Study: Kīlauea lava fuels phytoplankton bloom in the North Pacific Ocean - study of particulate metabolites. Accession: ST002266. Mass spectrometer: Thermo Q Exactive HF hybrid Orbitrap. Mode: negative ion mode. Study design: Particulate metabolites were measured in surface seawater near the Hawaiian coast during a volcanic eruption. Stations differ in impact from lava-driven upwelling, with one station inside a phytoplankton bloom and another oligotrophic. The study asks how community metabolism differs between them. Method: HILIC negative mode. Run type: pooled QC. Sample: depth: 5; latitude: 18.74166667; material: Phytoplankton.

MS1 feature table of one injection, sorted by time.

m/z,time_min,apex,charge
328.9061,18.59,7.4e4,-
199.1698,18.59,6.5e4,-
184.9375,18.61,8.1e4,-
129.0548,18.61,6.6e4,-
560.8767,18.62,1.1e5,-
312.8971,18.66,7.6e4,-
91.0290,18.70,2.0e5,-
122.0350,18.70,1.5e5,-
105.0447,18.70,9.6e4,-
81.0446,18.70,9.6e4,-
61.0045,18.72,1.4e5,-
61.0169,18.73,2.8e5,-
60.9665,18.73,1.6e5,-
60.9787,18.73,9.0e4,-
165.0188,18.73,8.6e4,-
212.8346,18.73,6.2e4,-
264.9433,18.76,1.2e5,-
263.9124,18.76,9.8e4,-
363.8716,18.76,7.6e4,-
129.0911,18.79,1.2e5,-
228.0701,18.79,9.9e4,-
61.0270,18.81,2.1e5,-
250.9223,18.81,1.2e5,-
157.0115,18.82,7.9e4,-
60.9474,18.84,2.0e5,-
227.7336,18.84,1.3e5,-
224.8774,18.84,9.0e4,-
158.9247,18.87,2.1e5,-
87.0076,18.87,6.1e4,-
96.9764,18.88,8.8e4,-
92.9588,18.88,8.0e4,-
145.0511,18.90,2.2e5,-
270.0662,18.90,1.1e5,-
118.9412,18.92,1.5e5,-
171.0669,18.92,7.4e4,-
214.0818,18.95,1.7e5,-
138.9313,18.95,1.1e5,-
139.9372,18.95,7.5e4,-
78.9579,18.96,9.5e4,-
148.1125,18.96,7.8e4,-
171.1385,18.98,9.3e4,-
211.2816,18.98,6.8e4,-
60.9673,18.99,1.8e5,-
184.9375,18.99,1.2e5,-
212.8347,18.99,6.4e4,-
560.8767,19.01,1.1e5,-
129.0547,19.01,8.0e4,-
60.9794,19.02,1.3e5,-
130.0402,19.02,9.1e4,-
256.2364,19.02,5.7e4,-
121.0510,19.04,1.6e5,-
61.0087,19.05,9.3e4,-
145.0512,19.07,1.8e5,-
155.9996,19.07,1.8e5,-
148.0507,19.07,1.5e5,-
131.0354,19.07,1.5e5,-
118.0401,19.07,1.2e5,-
120.0557,19.07,1.1e5,-
311.3985,19.08,6.2e4,-
311.8976,19.10,6.6e4,-
136.9786,19.11,6.0e4,-
348.8701,19.13,1.9e5,-
224.8777,19.13,8.5e4,-
354.8825,19.13,7.2e4,-
166.9518,19.13,6.7e4,-
328.9061,19.15,9.7e4,-
171.1384,19.16,8.6e4,-
61.0270,19.18,2.2e5,-
214.8326,19.19,9.8e4,-
61.0170,19.21,2.6e5,-
228.0702,19.21,8.4e4,-
61.0359,19.22,1.9e5,-
165.0186,19.24,6.7e4,-
112.9846,19.25,1.1e5,-
134.9597,19.27,8.5e4,-
194.9055,19.30,7.2e4,-
162.9761,19.31,1.1e5,-
121.0510,19.33,1.3e5,-
131.0354,19.33,9.9e4,-
212.8346,19.33,9.8e4,-
138.0188,19.33,7.5e4,-
96.9763,19.34,7.9e4,-
256.2366,19.36,9.5e4,-
111.0190,19.36,5.8e4,-
199.1700,19.40,7.4e4,-
61.0088,19.42,1.2e5,-
129.0911,19.44,9.8e4,-
134.0350,19.44,8.4e4,-
61.0269,19.45,2.0e5,-
560.8770,19.45,9.7e4,-
60.8694,19.47,3.2e5,-
86.0237,19.47,5.9e4,-
114.9352,19.48,3.3e5,-
237.1247,19.48,8.2e4,-
60.9738,19.50,9.4e4,-
145.0511,19.51,2.5e5,-
107.9331,19.51,1.4e5,-
92.0243,19.51,1.1e5,-
150.0665,19.51,5.7e4,-
212.8725,19.53,6.7e4,-
89.0233,19.53,6.7e4,-
214.0802,19.54,2.8e5,-
60.9474,19.54,1.8e5,-
138.9136,19.54,7.0e4,-
60.9566,19.56,2.1e5,-
60.9668,19.57,1.7e5,-
193.9728,19.59,8.0e4,-
178.9148,19.59,7.1e4,-
134.9596,19.60,8.8e4,-
212.8346,19.62,7.7e4,-
117.0184,19.63,1.0e5,-
157.0116,19.63,7.4e4,-
87.0076,19.63,7.3e4,-
61.0269,19.65,2.0e5,-
318.8586,19.65,1.2e5,-
81.0446,19.65,9.8e4,-
61.0091,19.66,1.4e5,-
92.9588,19.66,9.6e4,-
214.8326,19.68,7.9e4,-
346.8723,19.71,2.5e5,-
133.0174,19.71,8.2e4,-
145.0512,19.73,2.0e5,-
82.0287,19.73,1.7e5,-
98.0237,19.73,1.1e5,-
95.0240,19.73,7.5e4,-
107.0241,19.73,7.0e4,-
61.0023,19.74,2.5e5,-
91.0210,19.76,2.1e5,-
121.0509,19.77,2.1e5,-
148.0509,19.77,1.9e5,-
120.0557,19.77,1.9e5,-
61.0086,19.77,1.3e5,-
60.9741,19.77,1.3e5,-
224.8777,19.77,1.2e5,-
171.1385,19.77,1.0e5,-
124.0507,19.77,5.8e4,-
234.9470,19.80,8.0e4,-
227.7366,19.83,1.3e5,-
139.9373,19.83,7.9e4,-
256.2368,19.83,6.9e4,-
99.9247,19.85,1.9e5,-
61.0098,19.85,1.6e5,-
68.0130,19.85,1.3e5,-
227.7328,19.88,1.5e5,-
60.8695,19.89,3.0e5,-
60.9669,19.91,1.7e5,-
87.0076,19.91,6.3e4,-
105.9349,19.92,3.0e5,-
165.0187,19.92,1.0e5,-
228.0701,19.96,1.2e5,-
92.0243,19.97,1.8e5,-
150.0664,19.97,9.9e4,-
110.0349,19.97,7.4e4,-
134.9841,19.97,6.7e4,-
65.0132,19.99,2.5e5,-
82.0287,19.99,1.7e5,-
163.0619,19.99,1.2e5,-
134.0351,19.99,1.2e5,-
175.0621,19.99,9.0e4,-
131.0354,20.00,1.6e5,-
130.0401,20.00,1.2e5,-
105.0447,20.00,1.2e5,-
249.9707,20.00,1.0e5,-
159.0668,20.00,8.6e4,-
328.9060,20.00,8.1e4,-
157.0117,20.00,7.4e4,-
118.0401,20.00,7.0e4,-
96.9764,20.00,6.9e4,-
214.8325,20.02,8.2e4,-
99.9246,20.02,6.0e4,-
114.9351,20.03,3.2e5,-
66.0086,20.03,1.8e5,-
207.9531,20.03,1.4e5,-
560.8774,20.03,1.2e5,-
61.0053,20.03,1.0e5,-
107.0240,20.03,8.5e4,-
93.0083,20.03,6.8e4,-
117.0183,20.03,5.4e4,-
61.0268,20.06,2.0e5,-
61.0359,20.06,1.8e5,-
123.0554,20.06,1.0e5,-
212.8344,20.08,7.4e4,-
116.9335,20.09,2.4e5,-
171.0670,20.09,1.2e5,-
133.0510,20.09,1.1e5,-
61.0169,20.11,3.0e5,-
60.9673,20.11,1.8e5,-
61.0096,20.11,1.3e5,-
60.9749,20.12,9.5e4,-
347.8822,20.12,7.7e4,-
92.9588,20.14,8.6e4,-
234.9474,20.14,8.1e4,-
193.9729,20.15,9.0e4,-
86.0236,20.15,7.5e4,-
60.9790,20.17,1.2e5,-
191.9753,20.18,2.7e5,-
60.9668,20.18,1.4e5,-
172.9763,20.18,6.1e4,-
363.8706,20.18,5.5e4,-
135.9817,20.20,1.8e5,-
256.2364,20.20,7.9e4,-
60.8694,20.21,2.9e5,-
68.0129,20.21,1.5e5,-
237.1247,20.21,7.4e4,-
99.9246,20.23,8.6e4,-
92.0243,20.23,8.1e4,-
194.9055,20.23,6.3e4,-
61.0270,20.25,2.0e5,-
60.9581,20.25,1.4e5,-
249.9706,20.26,1.1e5,-
560.8769,20.26,9.5e4,-
228.9272,20.29,1.0e5,-
129.0548,20.29,7.0e4,-
87.0076,20.31,7.9e4,-
60.9737,20.32,1.4e5,-
139.9373,20.32,5.8e4,-
284.2684,20.32,4.8e4,-
138.9135,20.35,5.2e4,-
129.0911,20.37,1.0e5,-
114.9352,20.38,3.3e5,-
283.6297,20.38,9.0e4,-
61.0025,20.40,2.7e5,-
108.0192,20.40,1.2e5,-
76.9969,20.40,1.2e5,-
60.9785,20.40,9.4e4,-
136.9786,20.41,9.0e4,-
157.0117,20.41,7.0e4,-
157.0512,20.41,7.0e4,-
94.0288,20.41,6.4e4,-
214.8325,20.43,7.7e4,-
112.9846,20.44,9.8e4,-
134.9597,20.44,9.2e4,-
312.8974,20.44,8.0e4,-
131.0354,20.46,2.2e5,-
118.0401,20.46,1.4e5,-
105.0447,20.46,1.3e5,-
175.0621,20.46,1.0e5,-
90.0087,20.46,1.0e5,-
120.0558,20.47,1.3e5,-
61.0096,20.47,1.0e5,-
134.0351,20.47,1.0e5,-
60.9746,20.47,1.0e5,-
155.9996,20.49,2.1e5,-
95.9790,20.49,8.9e4,-
237.1246,20.50,9.9e4,-
214.0803,20.52,2.6e5,-
162.9761,20.52,1.6e5,-
193.9728,20.52,5.7e4,-
60.9792,20.54,1.0e5,-
250.9630,20.55,8.9e4,-
192.9719,20.57,3.1e5,-
61.0359,20.57,1.8e5,-
227.7324,20.57,1.1e5,-
61.0270,20.58,2.1e5,-
249.9706,20.58,1.0e5,-
60.9776,20.58,9.2e4,-
194.9054,20.58,6.7e4,-
98.0237,20.60,1.2e5,-
134.9855,20.60,8.1e4,-
256.2367,20.60,6.6e4,-
148.1124,20.61,5.6e4,-
68.0129,20.63,2.9e5,-
65.0132,20.63,2.8e5,-
61.0025,20.63,2.4e5,-
148.0509,20.63,2.0e5,-
136.0507,20.63,1.9e5,-
130.0401,20.63,1.3e5,-
140.9647,20.63,1.3e5,-
134.0350,20.63,1.2e5,-
145.0511,20.64,2.2e5,-
163.0619,20.64,1.8e5,-
159.0667,20.64,9.1e4,-
228.9273,20.64,7.4e4,-
228.0701,20.67,8.1e4,-
60.9673,20.69,1.8e5,-
61.0092,20.73,1.3e5,-
129.0547,20.73,7.2e4,-
61.0269,20.75,2.0e5,-
61.0034,20.76,1.5e5,-
270.0661,20.76,1.1e5,-
60.9798,20.76,9.5e4,-
60.9474,20.78,2.2e5,-
222.9299,20.78,1.5e5,-
60.9749,20.80,1.4e5,-
214.0805,20.81,2.6e5,-
139.9373,20.83,7.6e4,-
156.9424,20.83,6.9e4,-
138.9134,20.83,5.9e4,-
92.0243,20.86,2.8e5,-
148.0508,20.86,2.6e5,-
82.0287,20.86,2.5e5,-
163.0619,20.86,2.4e5,-
136.0507,20.86,2.2e5,-
107.0240,20.86,1.5e5,-
159.0669,20.86,1.3e5,-
132.0558,20.89,2.9e5,-
122.0349,20.89,2.4e5,-
95.0239,20.89,1.8e5,-
160.0510,20.89,8.5e4,-
249.9707,20.90,1.0e5,-
133.0173,20.90,7.5e4,-
150.9586,20.92,2.7e5,-
87.0076,20.92,9.3e4,-
212.8345,20.92,7.3e4,-
214.8326,20.92,6.8e4,-
165.0187,20.93,7.3e4,-
212.8726,20.93,6.6e4,-
61.0094,20.95,1.2e5,-
237.1248,20.95,6.9e4,-
138.0187,20.96,7.1e4,-
76.9969,20.98,1.0e5,-
263.9122,20.98,6.5e4,-
114.9352,20.99,3.2e5,-
60.9664,21.01,1.4e5,-
129.0548,21.01,7.2e4,-
65.0132,21.02,2.8e5,-
107.0241,21.02,1.9e5,-
150.0665,21.02,1.1e5,-
95.0239,21.02,9.3e4,-
117.9277,21.02,5.5e4,-
60.8694,21.05,3.1e5,-
176.9562,21.05,2.9e5,-
92.9588,21.05,1.0e5,-
157.0117,21.05,8.4e4,-
103.9884,21.07,2.0e5,-
174.9406,21.07,1.5e5,-
60.9672,21.07,1.5e5,-
107.0433,21.07,1.0e5,-
147.0668,21.07,8.3e4,-
190.9183,21.08,1.4e5,-
560.8767,21.08,8.9e4,-
234.9474,21.10,1.1e5,-
89.0233,21.10,7.7e4,-
121.0509,21.12,2.8e5,-
157.0512,21.12,1.8e5,-
328.9058,21.12,7.7e4,-
60.8694,21.13,3.2e5,-
125.8991,21.13,2.7e5,-
60.9736,21.13,1.1e5,-
283.6296,21.13,8.0e4,-
212.8345,21.13,7.8e4,-
178.9537,21.13,7.0e4,-
61.0037,21.15,1.2e5,-
60.9795,21.16,1.1e5,-
99.9246,21.16,7.9e4,-
219.1753,21.16,5.3e4,-
87.0076,21.19,6.0e4,-
114.9351,21.24,3.3e5,-
60.9670,21.24,1.7e5,-
144.0559,21.24,7.4e4,-
134.9843,21.24,6.8e4,-
61.0271,21.25,1.8e5,-
118.9653,21.27,3.0e5,-
264.9432,21.27,1.4e5,-
237.1248,21.27,7.7e4,-
130.9827,21.28,2.7e5,-
218.9697,21.28,1.3e5,-
228.0700,21.28,1.1e5,-
112.9846,21.28,8.3e4,-
138.0187,21.28,8.1e4,-
136.9785,21.28,7.3e4,-
103.9884,21.30,1.9e5,-
105.0447,21.31,1.8e5,-
171.0669,21.31,1.8e5,-
130.0401,21.31,1.6e5,-
159.0668,21.31,1.1e5,-
129.0547,21.31,7.4e4,-
328.9060,21.31,7.2e4,-
134.9597,21.33,8.1e4,-
250.9224,21.33,6.6e4,-
104.9852,21.34,2.2e5,-
150.0664,21.34,1.3e5,-
121.0398,21.34,1.1e5,-
147.0668,21.34,1.1e5,-
93.0083,21.34,9.2e4,-
146.0715,21.34,8.6e4,-
234.9473,21.34,7.9e4,-
172.9762,21.34,6.8e4,-
208.9496,21.36,1.8e5,-
95.0239,21.36,1.5e5,-
110.0349,21.36,1.1e5,-
149.0462,21.36,7.8e4,-
226.8743,21.37,5.9e4,-
60.9566,21.39,2.0e5,-
157.0002,21.39,7.4e4,-
184.9374,21.39,7.1e4,-
149.9619,21.41,2.4e5,-
161.9794,21.41,1.6e5,-
164.9388,21.41,1.6e5,-
60.9668,21.41,1.5e5,-
162.0665,21.41,8.9e4,-
171.1384,21.42,1.2e5,-
127.8963,21.42,1.1e5,-
111.9364,21.42,7.3e4,-
219.1755,21.42,6.6e4,-
60.9744,21.44,1.4e5,-
92.9588,21.44,8.7e4,-
136.9785,21.44,7.0e4,-
326.8762,21.44,5.4e4,-
171.0671,21.53,3.3e5,-
144.0559,21.53,3.0e5,-
121.0284,21.53,3.0e5,-
